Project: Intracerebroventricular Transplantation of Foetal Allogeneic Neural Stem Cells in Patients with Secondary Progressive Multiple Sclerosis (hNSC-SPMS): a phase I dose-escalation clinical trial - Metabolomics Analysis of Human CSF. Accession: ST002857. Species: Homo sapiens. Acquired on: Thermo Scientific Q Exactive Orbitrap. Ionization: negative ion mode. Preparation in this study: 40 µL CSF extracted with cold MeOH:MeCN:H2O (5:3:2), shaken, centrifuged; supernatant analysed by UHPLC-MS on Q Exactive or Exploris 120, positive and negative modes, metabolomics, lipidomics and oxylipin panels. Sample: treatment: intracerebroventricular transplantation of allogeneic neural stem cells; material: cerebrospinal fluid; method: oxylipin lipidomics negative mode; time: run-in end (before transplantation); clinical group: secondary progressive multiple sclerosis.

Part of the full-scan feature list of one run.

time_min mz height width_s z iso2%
3.58 102.9554 3.4e4 56 - -
3.58 148.9791 2.7e4 52 - -
3.58 405.9429 2.6e4 3 - -
3.58 208.9758 2.2e4 3 - -
3.58 227.0040 3.3e5 3 - -
3.58 403.9460 5.8e4 3 - -
3.58 127.0377 2.6e4 9 - -
3.58 195.1134 2.3e4 32 - -
3.59 351.0345 1.9e5 3 1 48
3.59 439.9225 3.9e4 3 - -
3.59 405.0897 3.5e4 3 - -
3.59 292.9950 3.3e4 3 - -
3.59 209.1540 3.0e4 4 - -
3.59 441.9198 2.7e4 3 - -
3.59 267.1605 2.2e4 14 - -
3.59 281.9498 2.1e4 8 - -
3.60 315.0580 1.2e5 4 - -
3.60 361.0636 4.8e4 4 - -
3.60 253.9549 4.1e4 15 - -
3.60 247.9626 2.8e4 14 - -
3.60 316.0573 2.8e4 3 - -
3.60 161.8931 4.5e4 24 - -
3.61 103.9188 4.1e4 17 - -
3.61 243.0176 3.0e4 2 - -
3.61 182.1178 2.2e4 21 - -
3.61 221.0817 2.8e5 6 1 -
3.61 601.3231 8.0e4 2 1 -
3.61 325.2496 5.8e4 3 - -
3.62 223.1333 2.6e4 3 - -
3.62 449.1506 2.6e4 1 - -
3.63 445.2960 2.5e5 3 1 7
3.63 249.1532 3.9e4 12 - -
3.63 222.6783 1.2e5 4 - -
3.63 513.2836 3.7e4 3 - -
3.63 419.0509 3.3e4 3 - -
3.63 427.0324 3.0e4 3 - -
3.63 181.8967 2.3e4 13 - -
3.64 169.0498 2.3e4 15 - -
3.64 222.9358 2.2e4 4 - -
3.64 167.0192 1.8e5 3 - -
3.64 150.0081 1.6e5 3 - -
3.64 223.3758 1.6e5 4 1 10
3.64 239.4456 9.1e4 3 1 -
3.64 209.0667 7.4e4 4 - -
3.64 287.0620 5.7e4 3 - -
3.64 238.6771 5.1e4 6 - -
3.64 164.8945 4.3e4 24 - -
3.64 150.9878 3.6e4 3 - -
3.64 193.0863 3.3e4 3 - -
3.64 171.9461 2.1e4 11 - -
3.64 176.0822 2.1e4 26 - -
3.65 187.0969 1.2e5 19 1 -
3.65 286.0644 7.9e4 2 - -
3.65 225.1128 6.6e4 2 - -
3.65 269.1312 4.8e4 5 1 -
3.65 125.0344 3.4e4 55 - -
3.66 239.1285 2.2e5 3 1 -
3.66 307.1166 4.3e4 2 - -
3.66 127.0386 3.4e4 8 - -
3.66 583.2569 2.5e4 1 - -
3.67 118.9256 3.9e4 10 - -
3.68 132.9222 2.7e4 27 - -
3.68 201.0762 2.3e4 30 - -
3.69 498.0934 4.8e4 33 - -
3.69 451.0227 4.0e4 2 - -
3.69 315.1370 6.6e4 3 - -
3.70 273.1708 5.3e4 7 - -
3.71 283.1106 1.2e5 3 1 -
3.71 501.2047 6.7e4 5 1 -
3.71 346.1774 2.4e4 2 - -
3.71 453.1413 2.4e4 1 - -
3.72 256.2361 4.1e4 19 - -
3.72 273.0981 2.1e4 26 - -
3.72 297.2071 2.1e4 9 - -
3.73 329.2335 1.9e5 3 1 -
3.73 301.0058 1.0e5 3 - -
3.73 227.1650 8.8e4 22 - -
3.73 134.8935 6.4e4 24 - -
3.73 302.0221 4.5e4 2 - -
3.73 548.0906 3.8e4 2 - -
3.73 397.2213 2.5e4 2 - -
3.73 351.2518 2.4e4 2 - -
3.73 413.1551 2.3e4 22 - -
3.73 221.1181 2.3e4 14 - -
3.73 201.9403 2.2e4 16 - -
3.73 174.0011 2.1e4 45 - -
3.73 556.1240 2.1e4 2 - -
3.73 301.0232 3.1e5 2 - -
3.73 558.1193 3.1e5 2 1 -
3.73 375.0245 3.1e5 2 1 19
3.73 367.0293 2.4e5 2 1 43
3.73 503.2288 1.7e5 2 1 -
3.73 282.9949 1.1e5 3 - -
3.73 241.0023 1.0e5 2 - -
3.73 421.0843 8.8e4 2 - -
3.73 411.1581 7.8e4 28 - -
3.73 345.2283 7.7e4 2 1 -
3.73 259.0131 7.2e4 2 - -
3.73 243.0179 7.1e4 2 - -
3.73 323.2206 6.7e4 2 - -
3.73 669.4380 6.4e4 2 1 -
3.73 573.3647 6.2e4 3 - -
3.73 284.9744 5.2e4 1 - -
3.73 554.1252 5.0e4 1 - -
3.73 316.0570 4.1e4 2 - -
3.73 517.2438 3.7e4 2 - -
3.73 309.1706 3.6e4 7 - -
3.73 658.1352 3.5e4 2 - -
3.73 559.0886 3.3e4 1 - -
3.73 513.1224 2.6e4 1 - -
3.73 608.1020 2.4e4 3 - -
3.73 241.1192 2.3e4 49 - -
3.74 357.0140 3.2e5 2 1 14
3.74 315.0579 2.1e5 2 - -
3.74 221.1544 1.7e5 2 1 -
3.74 351.0345 1.4e5 4 1 49
3.74 405.0894 6.4e4 3 - -
3.74 626.1071 6.2e4 3 1 -
3.74 361.0634 5.8e4 2 - -
3.74 458.1708 5.3e4 2 - -
3.74 208.9755 4.9e4 2 - -
3.74 241.2168 4.0e4 4 - -
3.74 225.3590 3.7e4 2 - -
3.74 594.1231 3.7e4 28 - -
3.74 311.0629 3.6e4 3 - -
3.74 224.6538 3.2e4 3 - -
3.74 137.0233 3.0e4 33 - -
3.74 317.0545 2.7e4 2 - -
3.74 243.1239 2.7e4 30 - -
3.74 229.1079 2.3e4 27 - -
3.74 706.1757 2.2e4 2 - -
3.74 207.1134 2.1e4 23 - -
3.74 236.1051 2.4e5 2 1 -
3.74 361.1633 1.0e5 2 - -
3.74 309.0836 5.5e4 4 - -
3.74 220.1464 3.8e4 2 - -
3.74 253.2170 3.6e4 35 - -
3.74 242.1758 3.5e4 20 - -
3.74 401.1818 2.5e4 2 - -
3.74 351.1345 2.4e4 1 - -
3.75 412.1615 2.3e4 13 - -
3.75 271.1555 3.2e4 8 - -
3.75 431.2286 2.9e4 3 - -
3.76 705.3286 3.3e5 2 1 11
3.76 695.2995 4.9e4 2 - -
3.76 253.1442 2.7e4 18 - -
3.77 257.1757 2.3e5 3 1 -
3.77 467.2649 9.1e4 2 - -
3.77 237.0437 6.1e4 4 - -
3.77 253.0751 5.2e4 3 - -
3.77 292.9953 4.4e4 4 - -
3.77 223.3796 3.8e4 3 - -
3.77 279.1581 3.6e4 3 - -
3.77 204.9400 3.1e4 23 - -
3.77 331.2492 2.7e4 3 - -
3.77 445.2960 1.1e5 3 1 -
3.77 393.2283 3.3e4 2 - -
3.78 115.9194 2.3e5 35 - -
3.78 315.1812 4.0e4 7 - -
3.79 116.9196 3.6e4 30 - -
3.79 343.2127 8.5e4 2 1 -
3.79 431.2193 6.3e4 2 - -
3.79 341.2334 3.4e4 5 - -
3.79 127.0379 2.8e4 30 - -
3.79 202.9389 2.3e4 23 - -
3.80 327.1639 2.8e4 3 - -
3.81 285.1344 1.6e5 3 1 -
3.81 431.2650 4.4e4 2 - -
3.81 211.0608 3.9e4 2 - -
3.81 501.0518 2.2e4 3 - -
3.82 118.9255 2.9e4 3 - -
3.83 411.0012 3.6e4 2 - -
3.83 411.2389 2.3e4 2 - -
3.83 375.0246 3.2e5 2 1 18
3.83 358.0135 5.7e4 3 - -
3.83 222.6830 3.8e4 5 - -
3.83 299.1863 3.3e4 3 - -
3.83 761.3553 3.1e4 5 1 -
3.84 243.1965 1.2e5 3 - -
3.84 425.0535 8.6e4 2 1 57
3.84 365.0344 4.8e4 2 - -
3.84 237.1497 2.4e4 8 - -
3.84 431.0327 2.8e5 2 1 20
3.84 389.0767 2.0e5 3 1 25
3.84 150.9878 1.7e5 2 - -
3.84 209.0666 1.5e5 3 - -
3.84 275.0365 1.3e5 3 - -
3.84 137.0264 8.9e4 2 - -
3.84 384.9499 8.7e4 3 - -
3.84 624.0494 6.8e4 2 1 31
3.84 382.9492 6.2e4 2 - -
3.84 449.0435 5.6e4 2 1 -
3.84 323.1842 5.3e4 3 - -
3.84 311.2229 4.3e4 16 - -
3.84 495.2635 4.2e4 2 - -
3.84 439.1529 3.9e4 21 - -
3.84 353.0408 3.9e4 3 - -
3.84 380.9495 3.5e4 2 - -
3.84 435.0822 3.4e4 2 - -
3.84 433.0120 3.4e4 5 - -
